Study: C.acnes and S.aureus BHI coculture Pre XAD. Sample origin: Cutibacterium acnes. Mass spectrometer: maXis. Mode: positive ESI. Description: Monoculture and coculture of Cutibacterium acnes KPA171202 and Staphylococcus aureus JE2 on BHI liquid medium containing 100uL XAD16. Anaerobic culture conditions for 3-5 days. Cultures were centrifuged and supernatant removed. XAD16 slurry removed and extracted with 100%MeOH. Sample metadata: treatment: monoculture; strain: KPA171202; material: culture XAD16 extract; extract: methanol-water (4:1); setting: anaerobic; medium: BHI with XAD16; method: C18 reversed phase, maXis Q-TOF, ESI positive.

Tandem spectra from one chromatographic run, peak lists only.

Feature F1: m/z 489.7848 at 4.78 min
173.1284 / 377, 226.1189 / 332, 229.1548 / 999, 230.1578 / 125, 231.1155 / 112, 326.2072 / 523, 340.1614 / 538, 341.1647 / 94, 425.2500 / 113, 453.2453 / 244

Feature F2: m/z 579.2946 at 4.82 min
155.0810 / 73, 167.0810 / 60, 183.1485 / 65, 185.1637 / 131, 212.1016 / 137, 229.1537 / 999, 230.1564 / 138, 287.1338 / 70, 320.1582 / 109, 534.2155 / 64

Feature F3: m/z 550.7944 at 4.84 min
136.0749 / 132, 183.1483 / 116, 213.0859 / 124, 217.1327 / 113, 230.1126 / 999, 231.1155 / 110, 235.1432 / 159, 263.1381 / 94, 337.2218 / 316, 365.2167 / 227

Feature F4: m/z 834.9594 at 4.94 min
136.0773 / 487, 181.1006 / 368, 229.1611 / 999, 292.1380 / 832, 421.1370 / 375, 421.1932 / 843, 624.8911 / 289, 624.9285 / 299, 625.4243 / 260, 730.4081 / 297

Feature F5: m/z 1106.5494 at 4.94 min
376.1930 / 215, 595.3288 / 218, 601.2668 / 216, 618.2913 / 509, 714.3535 / 201, 731.3743 / 763, 732.3757 / 286, 991.4871 / 195, 1102.5765 / 238, 1106.5519 / 999

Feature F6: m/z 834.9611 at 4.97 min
136.0754 / 257, 181.0970 / 220, 229.1540 / 999, 292.1288 / 888, 377.1811 / 241, 421.1712 / 826, 422.1750 / 206, 624.8755 / 318, 730.3782 / 310, 834.9573 / 733

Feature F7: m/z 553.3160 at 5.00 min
116.0695 / 207, 183.1486 / 185, 211.1435 / 325, 215.1387 / 999, 226.1546 / 332, 229.1544 / 644, 230.1135 / 283, 231.0978 / 238, 254.1490 / 163, 326.2068 / 238

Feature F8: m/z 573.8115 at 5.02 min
171.1488 / 308, 199.1435 / 164, 227.1023 / 83, 344.1809 / 131, 425.2096 / 75, 426.2164 / 279, 426.7186 / 136, 474.7425 / 999, 475.2437 / 528, 475.7460 / 169

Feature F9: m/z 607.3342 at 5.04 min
136.0750 / 97, 183.1483 / 87, 185.1638 / 98, 213.0861 / 113, 213.1590 / 123, 230.1125 / 999, 231.1156 / 100, 245.1274 / 71, 337.2216 / 201, 365.2166 / 169

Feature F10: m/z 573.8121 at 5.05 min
171.1482 / 442, 199.1434 / 210, 227.1013 / 105, 344.1800 / 146, 425.2073 / 95, 426.2162 / 327, 426.7177 / 142, 474.7419 / 999, 475.2433 / 561, 475.7453 / 174

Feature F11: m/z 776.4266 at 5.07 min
230.1124 / 116, 245.1131 / 999, 246.1164 / 125, 331.1608 / 90, 583.3229 / 254, 584.3265 / 91, 626.3517 / 85, 707.4074 / 128, 725.4179 / 245, 726.4232 / 102

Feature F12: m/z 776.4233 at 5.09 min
230.1127 / 133, 245.1140 / 999, 246.1162 / 144, 331.1625 / 108, 583.3257 / 279, 584.3284 / 87, 626.3519 / 88, 707.4106 / 132, 725.4199 / 295, 726.4224 / 115

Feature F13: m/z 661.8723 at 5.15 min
229.1547 / 292, 230.1150 / 115, 244.1262 / 99, 245.1129 / 999, 246.1154 / 93, 383.2276 / 243, 397.2474 / 109, 455.2646 / 73, 496.3110 / 179, 583.3236 / 214

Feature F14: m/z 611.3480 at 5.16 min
169.1330 / 70, 197.1279 / 157, 229.1541 / 69, 245.1131 / 999, 246.1168 / 127, 296.1967 / 191, 342.1806 / 122, 395.2649 / 90, 455.2648 / 110, 583.3234 / 177

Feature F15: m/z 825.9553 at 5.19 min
227.1021 / 209, 230.1125 / 135, 331.1608 / 130, 344.1802 / 999, 345.1828 / 179, 583.3221 / 344, 626.3486 / 178, 707.4041 / 253, 725.4161 / 715, 726.4194 / 271

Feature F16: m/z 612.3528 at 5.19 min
171.1487 / 425, 199.1072 / 307, 199.1429 / 999, 227.1011 / 479, 245.1127 / 898, 342.1800 / 364, 344.1801 / 923, 455.2634 / 385, 583.3209 / 673, 584.3239 / 245

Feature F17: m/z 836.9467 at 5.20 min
215.1371 / 130, 227.1015 / 234, 230.1129 / 767, 331.1603 / 419, 344.1800 / 999, 583.3220 / 170, 626.3472 / 155, 707.4089 / 170, 725.4155 / 367, 726.4180 / 181

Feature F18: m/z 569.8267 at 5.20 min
171.1494 / 338, 211.1443 / 274, 213.1613 / 395, 227.1053 / 243, 229.1561 / 737, 230.1140 / 309, 245.1165 / 999, 342.1818 / 324, 358.2027 / 317, 455.2686 / 284

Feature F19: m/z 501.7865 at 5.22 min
136.0742 / 291, 155.0805 / 211, 185.1634 / 504, 213.1584 / 308, 217.1314 / 342, 229.1527 / 999, 245.1264 / 323, 286.1738 / 270, 383.2257 / 410, 399.1987 / 158

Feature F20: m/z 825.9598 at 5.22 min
227.1005 / 227, 230.1131 / 172, 331.1580 / 136, 344.1791 / 999, 345.1818 / 176, 583.3193 / 372, 626.3458 / 165, 707.4033 / 278, 725.4131 / 634, 726.4164 / 258

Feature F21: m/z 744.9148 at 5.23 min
169.1327 / 378, 229.1530 / 999, 230.1565 / 131, 338.1322 / 299, 409.2052 / 363, 437.1996 / 676, 438.2023 / 163, 550.2823 / 226, 624.8718 / 136, 625.3727 / 140

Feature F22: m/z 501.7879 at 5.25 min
136.0748 / 355, 155.0805 / 203, 185.1642 / 429, 213.1587 / 275, 217.1321 / 354, 229.1533 / 999, 245.1271 / 357, 286.1742 / 216, 383.2262 / 381, 399.2000 / 154

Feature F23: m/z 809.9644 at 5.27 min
200.1385 / 31, 263.1382 / 146, 264.1418 / 21, 360.1909 / 999, 361.1941 / 225, 362.1971 / 29, 459.2599 / 39, 638.3481 / 36

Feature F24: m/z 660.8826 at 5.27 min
197.1281 / 190, 199.1071 / 205, 227.1026 / 452, 229.1171 / 142, 296.1967 / 302, 344.1808 / 999, 345.1842 / 186, 395.2641 / 161, 455.2640 / 145, 583.3228 / 298

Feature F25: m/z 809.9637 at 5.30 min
200.1398 / 31, 228.1340 / 24, 245.1132 / 31, 263.1387 / 153, 264.1418 / 24, 360.1911 / 999, 361.1945 / 233, 362.1975 / 30, 459.2589 / 43, 638.3508 / 35

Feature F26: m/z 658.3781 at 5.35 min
211.1439 / 72, 245.1135 / 999, 246.1165 / 122, 342.1805 / 185, 427.2700 / 76, 455.2637 / 168, 472.2912 / 88, 583.3224 / 330, 584.3256 / 113, 655.3851 / 70

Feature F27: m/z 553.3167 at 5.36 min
183.1499 / 87, 215.1388 / 999, 216.1404 / 113, 226.1554 / 448, 229.1547 / 145, 254.1485 / 226, 308.1960 / 142, 326.2112 / 101, 391.2328 / 95, 409.2437 / 88

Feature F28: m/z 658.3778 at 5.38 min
245.1130 / 999, 246.1167 / 122, 332.1439 / 93, 342.1796 / 181, 427.2683 / 79, 455.2652 / 170, 472.2910 / 90, 583.3232 / 295, 584.3257 / 100, 655.3858 / 87

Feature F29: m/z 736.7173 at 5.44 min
200.1347 / 999, 227.0970 / 231, 228.1285 / 519, 245.1164 / 161, 344.1707 / 730, 345.1776 / 160, 474.7386 / 377, 475.2354 / 174, 583.3139 / 294, 638.3362 / 237

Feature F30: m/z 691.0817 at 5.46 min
199.0983 / 359, 215.1306 / 717, 227.0962 / 631, 272.1496 / 432, 342.1668 / 268, 344.1696 / 999, 455.2410 / 328, 478.2523 / 311, 583.3026 / 845, 584.3022 / 296

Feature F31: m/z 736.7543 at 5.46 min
199.1041 / 142, 200.1342 / 999, 201.1363 / 157, 227.0975 / 207, 228.1271 / 389, 342.1724 / 180, 344.1749 / 522, 455.2495 / 129, 583.3049 / 253, 638.3263 / 154

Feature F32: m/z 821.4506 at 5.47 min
169.1357 / 491, 215.1421 / 999, 272.1631 / 403, 338.1408 / 414, 385.2482 / 341, 409.2133 / 477, 437.2083 / 976, 550.2907 / 405, 581.3753 / 240, 607.3140 / 289

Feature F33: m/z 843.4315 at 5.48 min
215.1351 / 130, 229.1529 / 152, 437.1964 / 93, 504.2703 / 141, 603.3379 / 939, 604.3466 / 331, 744.3442 / 999, 745.3479 / 381

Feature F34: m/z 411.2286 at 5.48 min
155.0801 / 231, 167.0807 / 228, 169.1312 / 999, 195.0730 / 266, 197.1265 / 437, 213.0840 / 219, 215.1361 / 667, 272.1567 / 204, 338.1312 / 208, 367.2270 / 318

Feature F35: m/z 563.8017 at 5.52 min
162.0898 / 150, 183.1497 / 150, 213.0870 / 126, 230.1134 / 999, 245.1256 / 161, 261.1583 / 270, 289.1544 / 251, 337.2234 / 273, 344.1798 / 163, 365.2151 / 160

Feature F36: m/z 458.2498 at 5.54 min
155.0803 / 196, 162.0898 / 563, 217.1318 / 571, 229.1519 / 999, 245.1263 / 534, 261.1588 / 934, 262.1606 / 141, 289.1529 / 550, 386.2038 / 144, 399.1991 / 226

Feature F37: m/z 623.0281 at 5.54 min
393.9657 / 213, 413.9731 / 127, 415.9709 / 128, 455.9834 / 181, 475.9906 / 196, 477.9856 / 367, 540.0021 / 931, 541.0035 / 113, 558.0107 / 312, 623.0267 / 999

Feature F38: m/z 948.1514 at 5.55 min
186.0752 / 135, 204.0844 / 369, 227.1019 / 141, 274.0905 / 637, 292.0997 / 179, 344.1786 / 999, 345.1826 / 199, 383.2265 / 362, 583.3211 / 258, 926.4951 / 189

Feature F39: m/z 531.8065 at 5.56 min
155.0795 / 122, 169.1334 / 136, 183.1155 / 277, 183.1522 / 131, 215.1433 / 999, 216.1441 / 182, 229.1585 / 525, 275.1800 / 171, 308.1957 / 140, 409.2554 / 165

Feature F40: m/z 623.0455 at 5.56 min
393.9505 / 162, 393.9966 / 270, 416.0007 / 179, 456.0125 / 224, 476.0267 / 222, 478.0205 / 425, 539.9704 / 683, 540.0328 / 999, 557.9664 / 209, 558.0442 / 410

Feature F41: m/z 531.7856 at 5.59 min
183.1159 / 206, 183.1513 / 145, 195.1154 / 91, 215.1407 / 999, 229.1593 / 542, 230.1605 / 95, 272.1666 / 99, 275.1795 / 184, 308.1951 / 101, 409.2535 / 112

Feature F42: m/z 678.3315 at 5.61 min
167.0819 / 137, 199.0729 / 212, 212.1060 / 172, 229.1547 / 999, 230.1610 / 128, 244.1302 / 218, 245.1335 / 121, 270.1072 / 139, 440.2508 / 178, 534.2192 / 180

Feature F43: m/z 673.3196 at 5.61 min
130.0463 / 28, 136.0746 / 30, 147.0760 / 168, 226.1196 / 39, 227.1031 / 95, 229.1506 / 42, 244.1299 / 999, 245.1296 / 114, 267.1339 / 226, 341.1783 / 41

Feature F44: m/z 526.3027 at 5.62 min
171.0860 / 224, 215.1421 / 506, 227.1591 / 306, 229.1565 / 999, 245.1132 / 653, 312.1729 / 476, 342.1924 / 244, 395.2298 / 416, 413.2245 / 382, 455.2636 / 218

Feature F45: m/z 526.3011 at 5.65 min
120.0861 / 178, 171.0957 / 156, 197.1745 / 342, 215.1476 / 227, 227.1603 / 160, 229.1620 / 152, 245.1213 / 999, 342.1417 / 114, 342.1951 / 359, 455.2700 / 257

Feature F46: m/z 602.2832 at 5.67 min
116.0671 / 112, 217.1384 / 999, 218.1371 / 177, 229.1587 / 109, 245.1211 / 281, 245.1414 / 340, 257.1025 / 104, 263.1457 / 191, 340.1421 / 203, 360.1923 / 154

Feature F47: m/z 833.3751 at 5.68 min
185.0935 / 150, 215.1418 / 78, 229.1566 / 167, 244.1333 / 94, 260.1251 / 999, 261.1306 / 107, 326.2090 / 108, 340.1566 / 232, 383.1919 / 224, 411.1896 / 357

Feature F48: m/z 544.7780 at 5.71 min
116.0741 / 783, 136.0784 / 399, 211.1102 / 860, 226.1220 / 414, 233.1276 / 501, 263.1410 / 648, 325.1536 / 611, 342.1810 / 419, 436.1865 / 441, 453.2120 / 999

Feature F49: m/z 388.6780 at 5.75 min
136.0762 / 712, 137.0800 / 63, 159.0751 / 76, 185.0911 / 100, 197.1302 / 852, 203.1048 / 999, 204.1053 / 83, 225.1262 / 406, 226.1273 / 78, 340.1513 / 480

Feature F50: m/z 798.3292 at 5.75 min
203.1030 / 34, 230.1154 / 85, 362.1358 / 23, 411.1884 / 30, 459.1873 / 204, 460.1922 / 45, 711.3034 / 51, 736.3297 / 26, 780.3278 / 44, 798.3362 / 999

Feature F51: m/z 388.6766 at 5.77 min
136.0757 / 853, 137.0783 / 95, 159.0765 / 92, 185.0920 / 108, 197.1289 / 975, 198.1314 / 108, 203.1026 / 999, 225.1237 / 551, 340.1515 / 586, 341.1546 / 91

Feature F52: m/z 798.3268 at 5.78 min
225.1232 / 61, 230.1129 / 441, 231.1163 / 80, 354.1652 / 175, 439.2540 / 119, 459.1842 / 155, 467.2471 / 180, 468.2515 / 80, 711.2962 / 64, 798.3240 / 999

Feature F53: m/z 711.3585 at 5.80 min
212.1400 / 115, 226.1151 / 108, 229.1534 / 210, 323.1725 / 213, 331.1628 / 261, 428.2149 / 999, 429.2209 / 176, 599.3233 / 105, 673.3405 / 155, 698.3912 / 157

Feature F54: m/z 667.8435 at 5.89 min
147.0772 / 89, 229.1580 / 123, 244.1280 / 632, 245.1271 / 128, 278.1494 / 110, 341.1812 / 999, 342.1835 / 156, 526.2714 / 85, 599.3148 / 109, 600.3124 / 66

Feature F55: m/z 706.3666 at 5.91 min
230.1087 / 999, 231.1124 / 103, 312.1465 / 87, 337.2155 / 191, 365.2085 / 240, 383.2182 / 268, 411.2128 / 416, 574.2698 / 118, 594.3122 / 160, 609.3284 / 136

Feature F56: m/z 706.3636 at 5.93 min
230.1094 / 999, 231.1155 / 108, 312.1496 / 121, 337.2179 / 213, 365.2162 / 206, 383.2259 / 221, 411.2204 / 341, 412.2215 / 80, 594.3151 / 174, 609.3314 / 136

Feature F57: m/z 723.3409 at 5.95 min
212.1031 / 236, 229.1560 / 999, 230.1599 / 135, 289.1058 / 112, 360.1414 / 150, 439.2995 / 226, 440.2529 / 341, 441.2534 / 102, 534.2258 / 181, 720.3569 / 97

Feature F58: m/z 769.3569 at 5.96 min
183.1461 / 34, 212.1017 / 36, 229.1527 / 105, 230.1110 / 45, 440.2469 / 35, 509.2362 / 36, 626.2925 / 52, 672.2926 / 123, 673.3046 / 45, 769.3469 / 999

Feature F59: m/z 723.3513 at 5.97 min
212.1035 / 158, 229.1538 / 999, 230.1136 / 89, 230.1573 / 111, 289.0999 / 197, 360.1360 / 159, 439.2856 / 138, 440.2501 / 274, 534.2174 / 155, 720.3528 / 112

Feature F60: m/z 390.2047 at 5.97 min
98.0935 / 116, 120.0767 / 811, 126.0552 / 95, 132.1100 / 220, 155.0684 / 90, 186.0893 / 160, 197.1742 / 105, 231.1099 / 999, 232.1155 / 133, 279.1604 / 88
